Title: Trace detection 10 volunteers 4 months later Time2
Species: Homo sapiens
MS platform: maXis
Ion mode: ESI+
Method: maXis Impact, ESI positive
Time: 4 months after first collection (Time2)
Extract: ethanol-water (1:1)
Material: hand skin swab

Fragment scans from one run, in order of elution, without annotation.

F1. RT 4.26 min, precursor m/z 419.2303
105.067; 18
125.070; 17
127.113; 18
150.063; 20
157.085; 15
166.077; 22
189.111; 19
191.066; 15
191.128; 16
201.105; 18
209.079; 17
213.112; 21
217.084; 17
218.092; 17
219.104; 17
227.125; 31
229.145; 19
245.128; 15
262.140; 17
263.124; 17
265.136; 16
268.109; 18
270.111; 15
275.086; 15
313.213; 19
327.183; 18
383.207; 15
399.137; 15
399.240; 15
401.220; 15
401.235; 16
401.248; 15
402.230; 17
414.766; 16
417.228; 60
419.236; 100

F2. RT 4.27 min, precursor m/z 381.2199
107.003; 19
113.058; 24
125.097; 23
137.091; 21
139.044; 20
145.021; 20
167.072; 21
173.033; 22
178.992; 18
193.120; 22
196.132; 22
209.120; 20
229.037; 21
233.191; 29
235.231; 23
243.049; 21
257.112; 24
262.173; 20
265.138; 36
266.116; 24
266.138; 20
280.143; 28
281.176; 22
287.016; 25
305.259; 19
307.143; 23
308.214; 20
321.209; 40
323.181; 37
334.099; 19
342.062; 21
347.159; 24
359.169; 18
373.764; 22
379.143; 22
379.205; 100

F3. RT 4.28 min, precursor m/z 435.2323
103.038; 31
117.115; 28
124.084; 34
141.091; 38
146.099; 29
169.014; 33
177.115; 46
181.083; 42
207.073; 28
209.076; 27
213.105; 31
221.116; 40
228.140; 39
235.176; 28
239.081; 30
289.206; 29
291.196; 27
306.132; 28
307.205; 31
316.144; 31
320.173; 31
324.149; 31
329.098; 32
337.235; 29
340.103; 37
361.152; 29
365.112; 27
389.239; 29
403.203; 46
413.166; 29
418.251; 29
423.460; 40
427.689; 28
428.737; 33
428.793; 30
433.261; 100

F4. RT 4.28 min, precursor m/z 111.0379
79.015; 100
83.935; 21
88.003; 100
88.020; 81
91.024; 59
91.884; 14
97.029; 86
99.014; 85
99.875; 19
99.896; 15
100.008; 70
100.027; 69
100.997; 53
106.015; 78
109.015; 81

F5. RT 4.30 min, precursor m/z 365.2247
99.081; 64
121.041; 46
127.073; 43
128.093; 51
137.152; 50
144.078; 51
144.107; 48
145.052; 45
155.101; 56
167.064; 52
167.100; 49
176.065; 48
187.096; 50
211.174; 54
227.137; 47
231.074; 50
258.087; 47
260.127; 53
265.127; 43
275.106; 46
275.155; 46
275.201; 50
278.952; 42
284.134; 47
287.158; 56
291.182; 100
307.182; 47
319.134; 43
335.191; 44
345.213; 61
347.172; 44
354.088; 66
357.124; 47
359.252; 44
362.428; 49
363.164; 48

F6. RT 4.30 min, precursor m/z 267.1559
84.957; 14
98.069; 19
103.060; 14
113.143; 5
121.026; 10
121.125; 12
141.103; 3
161.096; 16
165.089; 14
169.048; 20
175.919; 19
179.043; 16
181.083; 29
199.115; 21
202.125; 16
209.111; 15
211.093; 14
215.134; 15
216.075; 17
218.937; 17
225.138; 12
226.092; 20
231.171; 13
233.185; 16
236.087; 20
239.130; 5
243.108; 15
248.895; 15
249.143; 26
250.143; 15
250.184; 12
251.019; 19
263.079; 11
267.154; 100

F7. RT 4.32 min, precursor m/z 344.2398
85.097; 34
92.060; 35
97.098; 33
99.045; 31
99.078; 32
107.083; 42
113.098; 33
113.959; 31
123.084; 28
127.106; 28
154.049; 28
155.103; 32
199.089; 31
208.019; 29
214.160; 32
216.110; 32
230.137; 30
233.197; 81
251.199; 50
252.196; 35
253.104; 34
260.066; 33
263.147; 31
271.237; 34
284.114; 33
290.191; 34
293.203; 37
303.113; 31
303.162; 30
308.220; 52
326.173; 33
326.232; 100
327.079; 28
327.252; 30
329.163; 49
333.714; 32

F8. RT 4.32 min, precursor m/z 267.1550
95.049; 14
95.086; 18
109.096; 12
121.155; 6
141.984; 10
143.983; 16
162.073; 13
173.098; 11
175.149; 9
181.086; 10
182.086; 6
191.103; 8
193.191; 10
207.101; 11
208.102; 11
209.091; 6
223.121; 18
225.150; 19
226.115; 9
227.038; 17
229.049; 12
238.159; 19
242.940; 15
247.127; 15
249.144; 10
250.155; 12
251.160; 10
256.137; 15
257.141; 14
259.047; 13
265.100; 14
265.126; 13
267.154; 100

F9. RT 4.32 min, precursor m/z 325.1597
95.049; 19
95.084; 16
135.078; 12
139.075; 12
145.114; 15
151.106; 15
159.117; 16
163.144; 11
165.089; 13
169.198; 16
175.120; 13
181.078; 13
183.100; 13
191.144; 18
195.111; 15
215.190; 14
222.078; 17
222.117; 14
223.085; 14
229.211; 13
232.872; 15
233.189; 12
244.108; 12
251.142; 15
251.198; 13
270.127; 16
285.125; 12
289.134; 19
289.183; 13
298.681; 15
303.086; 15
305.154; 14
323.126; 13
323.151; 12
323.176; 16
325.164; 100

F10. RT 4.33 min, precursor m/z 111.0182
79.015; 50
88.006; 63
88.024; 48
91.006; 50
91.028; 42
96.004; 55
97.028; 79
98.006; 46
98.966; 41
99.010; 84
100.013; 100
101.013; 48
101.115; 8
101.994; 37
102.036; 32
106.010; 35
109.019; 77
111.019; 30

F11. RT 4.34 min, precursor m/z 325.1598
99.116; 19
101.055; 17
113.035; 20
116.066; 19
127.068; 20
142.119; 14
143.107; 16
145.050; 15
151.114; 18
157.077; 20
161.096; 16
177.051; 19
185.052; 19
198.023; 21
206.120; 15
213.046; 15
215.064; 26
218.110; 19
232.960; 23
236.111; 20
247.061; 20
257.039; 16
258.931; 20
260.073; 18
264.132; 19
267.270; 18
278.898; 18
280.246; 23
285.276; 30
305.206; 14
306.224; 19
307.191; 17
308.235; 14
319.123; 20
323.139; 14
325.159; 100

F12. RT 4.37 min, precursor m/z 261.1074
90.973; 17
139.032; 17
143.112; 12
153.033; 12
185.009; 18
189.051; 19
190.930; 15
198.052; 20
203.137; 20
206.123; 12
215.020; 18
218.151; 19
219.096; 26
220.166; 61
220.808; 6
221.113; 19
221.160; 12
227.062; 15
232.086; 25
233.127; 14
233.197; 15
237.024; 15
244.167; 17
245.188; 15
261.110; 100

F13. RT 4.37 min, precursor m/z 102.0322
79.017; 70
88.022; 100
90.999; 17
91.026; 15
96.131; 8
96.986; 6
97.026; 26
97.051; 8
97.068; 5
97.125; 7
100.033; 13

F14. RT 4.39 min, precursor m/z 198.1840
97.101; 14
107.083; 4
111.076; 5
116.979; 6
123.038; 6
125.096; 22
125.115; 7
126.103; 6
132.139; 3
135.027; 4
135.090; 4
153.086; 7
155.046; 5
158.002; 4
159.157; 6
165.069; 5
169.012; 6
169.035; 5
171.096; 3
171.140; 5
174.074; 5
179.029; 3
179.104; 4
181.126; 6
194.991; 4
195.041; 6
196.082; 8
198.185; 100

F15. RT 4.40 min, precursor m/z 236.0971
84.090; 19
96.084; 18
109.028; 21
123.084; 26
125.093; 25
126.103; 23
147.099; 23
149.058; 20
160.054; 27
165.020; 15
171.031; 22
171.095; 19
175.110; 24
182.054; 16
189.105; 27
192.042; 20
193.103; 19
196.062; 18
196.101; 26
197.047; 16
201.127; 16
209.043; 25
217.086; 16
219.136; 16
227.058; 54
233.051; 13
236.098; 100

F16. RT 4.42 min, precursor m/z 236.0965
101.103; 6
107.082; 7
108.088; 5
125.094; 5
136.089; 5
149.056; 5
154.093; 5
171.102; 5
171.948; 6
176.107; 5
177.130; 4
189.108; 5
191.048; 5
195.141; 5
196.132; 5
197.019; 5
197.103; 7
200.101; 6
206.941; 7
207.138; 5
209.045; 10
210.053; 5
211.050; 6
214.085; 5
214.172; 4
214.793; 5
218.231; 5
219.137; 5
221.075; 5
225.048; 5
227.054; 9
227.092; 13
229.049; 4
232.052; 5
236.098; 100

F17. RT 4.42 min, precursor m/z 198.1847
95.051; 3
125.098; 13
137.138; 11
148.973; 14
150.938; 6
175.983; 14
177.099; 14
181.088; 10
185.063; 11
198.183; 100

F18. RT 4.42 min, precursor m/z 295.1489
97.068; 15
99.078; 22
109.064; 24
131.086; 19
132.998; 24
143.103; 18
157.037; 18
159.117; 20
169.079; 14
173.096; 22
181.088; 17
191.103; 14
195.066; 14
197.008; 19
197.047; 15
197.114; 17
206.935; 14
242.063; 32
248.054; 16
248.170; 15
252.984; 19
258.214; 20
259.085; 15
259.136; 24
263.082; 14
273.091; 18
275.175; 25
276.156; 18
277.100; 26
277.146; 16
278.101; 26
278.231; 20
279.158; 20
283.129; 20
293.177; 16
295.150; 100

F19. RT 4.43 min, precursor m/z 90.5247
78.930; 11
78.999; 12
79.018; 50
79.086; 5
82.017; 12
88.022; 100
89.000; 7

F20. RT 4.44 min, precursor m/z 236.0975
84.092; 30
84.957; 28
97.100; 28
109.059; 33
117.995; 19
125.104; 24
135.116; 29
137.091; 20
149.015; 26
165.025; 26
167.036; 20
173.112; 23
173.140; 22
175.028; 25
175.078; 21
176.107; 27
178.120; 28
179.072; 33
180.086; 22
184.152; 22
188.070; 31
189.004; 27
191.078; 28
195.094; 25
203.120; 22
206.052; 19
211.038; 22
212.086; 22
213.041; 20
219.179; 21
219.199; 33
222.058; 27
223.118; 29
227.064; 34
229.987; 28
236.097; 100

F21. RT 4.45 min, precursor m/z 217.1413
93.893; 20
95.082; 14
97.102; 19
97.988; 15
99.083; 13
107.085; 29
125.090; 16
131.004; 15
133.078; 12
144.980; 18
146.957; 8
163.108; 19
163.146; 14
164.152; 17
171.106; 17
179.075; 15
183.976; 12
184.084; 20
189.111; 12
193.103; 17
197.115; 16
199.127; 17
199.767; 5
201.987; 12
204.054; 19
206.939; 8
207.947; 11
210.050; 15
217.140; 100

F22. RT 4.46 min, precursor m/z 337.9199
89.056; 22
95.045; 19
109.065; 38
110.098; 29
111.042; 35
131.002; 27
141.986; 22
145.047; 16
155.143; 25
185.133; 21
193.106; 22
193.153; 22
200.025; 20
207.098; 28
211.096; 25
212.097; 20
214.006; 25
223.052; 30
223.139; 22
243.055; 21
245.107; 22
247.199; 23
249.115; 33
251.056; 25
257.058; 21
274.143; 29
279.101; 19
280.216; 28
297.101; 24
300.890; 35
301.207; 18
315.055; 29
331.213; 27
336.189; 30
336.231; 27
337.923; 100

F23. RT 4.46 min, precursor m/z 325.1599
95.092; 10
99.077; 10
103.076; 14
105.070; 11
109.061; 10
127.108; 10
150.090; 11
161.099; 10
165.084; 10
172.139; 10
189.111; 9
190.043; 13
191.018; 8
208.938; 10
210.131; 13
213.165; 8
215.079; 9
223.076; 13
228.122; 10
233.775; 11
253.079; 8
265.110; 8
273.109; 11
279.188; 10
283.145; 11
291.141; 8
304.098; 10
305.043; 10
305.151; 13
307.190; 12
310.160; 8
314.134; 13
319.152; 9
323.150; 12
323.189; 9
325.160; 100

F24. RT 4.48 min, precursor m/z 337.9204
99.046; 16
107.085; 17
117.024; 17
121.105; 13
128.017; 18
137.098; 14
137.864; 13
139.114; 14
155.086; 12
161.094; 34
163.072; 11
165.079; 19
177.101; 17
190.095; 14
197.078; 15
223.112; 17
237.146; 13
241.039; 13
243.104; 12
247.136; 19
256.108; 19
272.146; 19
275.211; 15
277.050; 15
278.224; 18
279.158; 11
289.740; 15
291.145; 11
300.203; 13
303.228; 15
318.132; 20
319.215; 15
320.163; 14
336.190; 27
336.344; 11
337.921; 100

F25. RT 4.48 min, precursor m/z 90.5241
79.018; 59
88.023; 100
89.002; 44

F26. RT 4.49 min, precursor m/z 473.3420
97.058; 7
102.092; 6
103.098; 6
111.082; 7
124.082; 6
125.099; 8
153.058; 6
169.120; 8
171.096; 7
172.126; 9
185.087; 8
188.927; 7
205.080; 8
217.077; 8
265.071; 7
286.130; 10
288.884; 6
302.106; 6
318.096; 6
318.935; 7
333.176; 7
345.175; 7
379.209; 7
385.213; 8
420.660; 11
430.183; 7
447.135; 7
453.242; 7
455.261; 6
457.253; 13
458.250; 7
465.281; 8
471.214; 8
471.310; 14
471.751; 8
473.346; 100

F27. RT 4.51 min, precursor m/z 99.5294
88.022; 100
90.005; 97

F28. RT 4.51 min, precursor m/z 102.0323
79.018; 92
80.011; 23
80.996; 18
88.022; 100
88.039; 37
91.022; 34
93.109; 11
97.027; 8
98.031; 33
100.033; 30

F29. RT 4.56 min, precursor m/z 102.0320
79.017; 89
82.021; 16
84.077; 10
84.958; 12
88.022; 100
89.022; 13
91.026; 28
96.906; 8
97.027; 23
97.070; 9
98.031; 12
100.032; 26
102.028; 11

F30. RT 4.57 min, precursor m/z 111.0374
79.018; 39
87.004; 51
88.004; 34
88.021; 58
91.028; 30
96.015; 33
97.025; 36
98.008; 26
99.009; 30
99.948; 6
100.012; 93
100.029; 100
100.113; 4
100.902; 21
101.046; 7
101.064; 8
102.033; 36
103.064; 25
109.019; 59
109.036; 32

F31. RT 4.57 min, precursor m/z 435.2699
95.053; 7
107.091; 8
127.113; 8
144.983; 9
146.094; 7
149.066; 7
164.098; 7
167.000; 6
171.112; 9
185.004; 7
197.050; 8
201.170; 7
202.091; 8
210.125; 7
227.123; 9
243.155; 7
245.139; 12
254.141; 8
263.829; 8
293.009; 7
309.174; 7
313.207; 8
322.160; 8
370.214; 7
377.819; 9
388.156; 7
389.196; 7
395.139; 9
406.154; 10
411.140; 9
417.258; 10
419.277; 13
428.241; 7
432.755; 7
433.253; 17
435.269; 100

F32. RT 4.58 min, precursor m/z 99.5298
88.024; 60
91.009; 100
91.024; 70

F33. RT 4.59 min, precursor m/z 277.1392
135.118; 23
151.111; 21
167.139; 22
170.015; 21
179.101; 22
188.911; 18
194.927; 15
194.963; 19
195.127; 19
197.892; 18
201.131; 25
205.164; 23
208.884; 14
213.058; 17
214.935; 18
217.089; 19
230.011; 21
235.027; 21
236.099; 16
248.280; 12
254.922; 18
256.147; 22
259.114; 18
259.149; 25
262.067; 20
267.146; 18
269.118; 30
277.142; 100

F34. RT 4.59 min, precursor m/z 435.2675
91.056; 8
117.093; 6
137.060; 6
145.102; 6
148.117; 6
163.050; 5
172.105; 7
233.112; 5
242.178; 9
249.093; 7
253.050; 5
258.112; 7
277.166; 7
289.172; 6
304.164; 6
305.148; 6
307.149; 6
309.085; 6
309.169; 5
317.136; 7
319.116; 5
325.182; 6
336.191; 7
346.204; 6
363.198; 7
383.259; 6
389.227; 6
392.107; 6
397.243; 5
399.169; 6
413.163; 7
413.717; 6
415.184; 6
433.218; 21
433.254; 27
435.269; 100

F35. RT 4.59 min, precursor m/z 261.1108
95.086; 49
112.997; 94
117.052; 71
119.083; 70
123.080; 73
133.062; 96
145.093; 60
147.147; 14
155.108; 58
163.050; 64
181.014; 82
185.074; 82
196.883; 52
198.105; 100
201.102; 53
219.087; 62
224.774; 45
237.067; 34
238.097; 87
238.952; 81
243.100; 84
243.216; 42
252.117; 82

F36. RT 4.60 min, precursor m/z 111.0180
79.027; 18
82.010; 86
83.053; 60
87.000; 100
88.023; 91
89.000; 82
91.025; 82
97.029; 71
99.948; 21
100.014; 67
102.032; 85
106.015; 92

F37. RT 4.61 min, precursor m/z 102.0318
79.016; 100
79.096; 17
80.112; 28
82.024; 17
84.961; 33
88.022; 86
89.020; 29
91.028; 46
94.037; 33
94.978; 34
97.025; 82
100.032; 41
100.107; 11

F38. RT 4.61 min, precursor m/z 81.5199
79.003; 18
79.017; 100
79.520; 15

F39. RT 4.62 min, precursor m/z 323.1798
85.064; 22
111.044; 14
123.044; 18
127.039; 27
145.105; 19
157.067; 17
177.051; 20
196.888; 15
199.137; 22
202.105; 18
206.109; 19
209.157; 17
213.151; 13
228.059; 10
229.145; 17
232.107; 21
243.061; 22
244.101; 21
247.083; 23
253.129; 16
263.037; 12
273.089; 13
277.086; 16
277.179; 22
289.186; 17
292.154; 25
295.090; 15
303.086; 19
304.143; 18
305.137; 10
305.179; 12
307.171; 16
313.143; 18
321.132; 14
321.196; 14
323.184; 100

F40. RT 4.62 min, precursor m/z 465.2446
100.048; 18
108.086; 17
132.081; 19
135.060; 18
137.021; 17
139.112; 17
163.103; 21
193.114; 19
205.076; 17
235.106; 19
237.063; 17
239.164; 19
247.002; 17
249.103; 52
269.078; 16
275.158; 17
295.860; 21
305.139; 25
308.176; 19
309.132; 19
332.185; 18
343.071; 17
355.149; 16
373.149; 21
391.720; 16
395.202; 19
397.258; 17
420.243; 16
420.794; 19
427.194; 18
447.345; 20
449.294; 29
463.269; 20
463.282; 41
463.296; 60
465.243; 100
